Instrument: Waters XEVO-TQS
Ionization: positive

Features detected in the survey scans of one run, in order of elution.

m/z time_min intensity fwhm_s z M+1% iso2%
130.035 2.36 2.8e6 25 - - -
148.479 2.36 2.7e6 18 - - -
112.680 2.36 2.7e6 11 - - -
140.538 2.36 2.4e6 20 - - -
132.981 2.36 2.3e6 9 - - -
256.894 2.36 2.3e6 10 - - -
165.834 2.36 2.0e6 10 - - -
155.908 2.36 2.0e6 9 - - -
427.728 2.36 1.8e6 7 - - -
59.395 2.37 3.9e6 73 - - -
156.868 2.37 3.1e6 20 - - -
132.213 2.37 2.8e6 68 - - -
113.064 2.37 2.8e6 38 - - -
116.266 2.37 2.6e6 8 - - -
148.671 2.39 3.9e6 96 - - -
140.602 2.39 3.4e6 50 - - -
160.519 2.39 3.1e6 13 - - -
199.454 2.39 2.8e6 8 - - -
184.853 2.39 1.9e6 9 - - -
84.757 2.41 2.6e6 34 - - -
141.243 2.41 2.5e6 24 - - -
85.333 2.41 2.5e6 9 - - -
156.100 2.41 2.5e6 8 - - -
218.793 2.41 2.2e6 9 - - -
256.638 2.41 2.1e6 9 - - -
55.745 2.41 2.0e6 7 - - -
61.124 2.42 3.7e6 71 - - -
140.858 2.42 3.3e6 49 - - -
88.279 2.42 3.2e6 37 - - -
84.629 2.42 2.9e6 12 - - -
256.766 2.42 2.9e6 10 - - -
219.177 2.42 2.6e6 7 - - -
182.804 2.42 2.4e6 19 - - -
143.740 2.42 2.2e6 10 - - -
149.568 2.44 3.9e6 147 - - -
140.794 2.44 3.0e6 63 - - -
145.213 2.44 3.0e6 8 - - -
160.070 2.44 2.4e6 7 - - -
138.809 2.44 2.2e6 23 - - -
55.681 2.44 2.1e6 5 - - -
